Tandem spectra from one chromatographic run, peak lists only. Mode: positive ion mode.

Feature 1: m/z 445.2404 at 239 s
(123.0716) 108
(137.0517) 118
(139.1186) 64
(181.0990) 272
(183.0843) 66
(195.0750) 470
(197.1726) 91
(237.2032) 115
(239.1573) 153
(253.1508) 506
(255.1617) 214
(311.2429) 209
(313.1732) 594
(313.9287) 58
(329.1728) 128
(333.0723) 141
(353.3637) 62
(363.1261) 117
(371.2280) 999
(385.3194) 688
(387.1789) 65
(413.3735) 94
(415.2357) 106
(427.3129) 264
(428.2903) 81
(429.1512) 417
(436.3774) 65
(437.0738) 152

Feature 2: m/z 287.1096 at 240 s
(123.1377) 143
(137.0672) 213
(139.1631) 296
(140.1817) 113
(155.0373) 477
(169.1700) 122
(181.2110) 108
(183.1465) 70
(187.0712) 77
(195.1538) 206
(197.2145) 235
(201.1737) 77
(205.0449) 145
(213.1432) 644
(215.2162) 116
(225.1604) 129
(227.2479) 95
(229.2504) 128
(230.1296) 88
(231.1846) 148
(240.2510) 107
(241.2417) 215
(243.1877) 107
(251.2382) 77
(255.1219) 450
(259.2154) 106
(269.1230) 999
(270.1897) 491

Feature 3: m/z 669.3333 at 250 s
(165.1976) 32
(277.1982) 91
(295.2256) 715
(340.0371) 297
(498.2665) 13
(551.2652) 17
(607.2498) 10
(612.1420) 14
(628.4246) 26
(647.3332) 19
(650.2568) 25
(651.1341) 122
(652.2112) 999

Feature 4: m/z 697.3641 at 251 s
(151.1171) 12
(193.1411) 16
(207.0052) 18
(209.1282) 31
(221.2536) 13
(235.2665) 12
(323.3124) 999
(339.0664) 18
(339.9545) 330
(356.1084) 11
(584.2059) 15
(638.0188) 10
(638.8863) 11
(678.2226) 16
(679.1918) 71
(680.3176) 716
(681.9137) 13
(687.8568) 12
(688.5016) 12

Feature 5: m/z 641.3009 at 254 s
(211.0749) 12
(249.2402) 14
(267.2126) 601
(279.2646) 12
(326.7094) 16
(340.0224) 234
(364.1460) 12
(406.9264) 16
(431.9191) 19
(447.3777) 18
(521.8626) 13
(542.2237) 12
(585.4603) 14
(597.4341) 17
(609.7095) 13
(610.8226) 40
(615.0095) 20
(620.0205) 18
(621.8640) 57
(622.9632) 106
(624.2265) 999
(625.0159) 12
(633.0411) 94

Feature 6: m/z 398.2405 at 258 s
(160.1621) 202
(171.1124) 73
(183.1512) 40
(195.1994) 60
(236.2316) 34
(238.9682) 44
(249.1460) 32
(250.8588) 46
(263.0463) 33
(267.0945) 32
(276.8824) 50
(283.2993) 56
(286.2437) 41
(293.2134) 33
(299.2812) 34
(300.1581) 45
(338.1884) 164
(340.2923) 439
(344.7627) 45
(352.4344) 36
(353.2919) 44
(363.2209) 168
(367.2552) 70
(368.7165) 149
(373.1005) 108
(380.3293) 778
(381.3337) 563
(389.9394) 999

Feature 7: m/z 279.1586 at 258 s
(91.0138) 21
(121.1018) 31
(123.0806) 41
(125.0955) 34
(131.0734) 25
(140.1432) 26
(149.0231) 656
(149.0597) 89
(149.0959) 26
(159.1157) 22
(163.1113) 35
(175.1519) 37
(191.1048) 24
(205.0808) 30
(221.0758) 28
(221.1143) 181
(233.1525) 43
(243.1378) 33
(248.9737) 447
(250.9523) 77
(261.1465) 94
(261.1848) 31
(261.2206) 54
(279.1553) 999

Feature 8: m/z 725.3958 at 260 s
(287.3113) 14
(315.1920) 11
(333.3928) 112
(339.9865) 81
(351.3595) 333
(368.4377) 13
(381.3884) 10
(515.3821) 10
(552.1869) 16
(574.9996) 11
(587.5765) 22
(662.0235) 13
(664.6215) 13
(665.3781) 11
(667.8726) 15
(680.4771) 50
(689.5048) 12
(690.4595) 22
(691.0707) 17
(694.5328) 24
(698.4243) 11
(707.5253) 128
(708.4836) 999
(709.3881) 16
(711.3200) 15
(716.8817) 46

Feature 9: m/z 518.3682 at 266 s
(133.0858) 12
(142.1587) 529
(143.1176) 999
(143.1620) 209

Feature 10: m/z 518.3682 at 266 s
(142.1621) 255
(143.0759) 999
(483.2785) 17
(500.5499) 17
(501.2519) 122
(509.7995) 76

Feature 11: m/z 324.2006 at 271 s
(138.1325) 208
(140.1131) 320
(141.1461) 81
(152.1717) 144
(165.1281) 105
(193.1039) 218
(209.1982) 129
(211.1377) 198
(222.0974) 164
(237.2208) 102
(239.0398) 102
(240.1120) 295
(246.8448) 91
(250.2001) 83
(251.0868) 96
(253.1198) 109
(254.2346) 117
(255.1837) 999
(265.2268) 129
(266.2666) 160
(267.2413) 239
(279.2487) 117
(289.0216) 515
(292.1229) 119
(293.2982) 153
(306.1891) 865
(307.1435) 397
(316.1976) 272

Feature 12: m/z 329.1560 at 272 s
(80.0843) 21
(95.0912) 40
(123.0501) 129
(124.8639) 31
(137.0680) 310
(138.0862) 50
(139.1616) 44
(140.1487) 29
(165.1449) 58
(175.0627) 30
(181.1025) 147
(183.0677) 352
(193.1796) 21
(195.1380) 122
(197.0929) 500
(211.1234) 41
(213.1802) 23
(237.1184) 38
(239.1206) 97
(251.0509) 139
(253.0088) 239
(255.1533) 999
(269.1895) 147
(271.1955) 61
(283.2513) 37
(299.2314) 21
(311.2250) 216
(312.2710) 56

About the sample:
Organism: Homo sapiens
MS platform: LTQ Orbitrap Velos
Method: lipidomics, positive mode, HSS T3 column, LTQ Orbitrap Velos
Extract: MPLEx chloroform phase (lipids)
Time: 0 h
Treatment: mock infection
Material: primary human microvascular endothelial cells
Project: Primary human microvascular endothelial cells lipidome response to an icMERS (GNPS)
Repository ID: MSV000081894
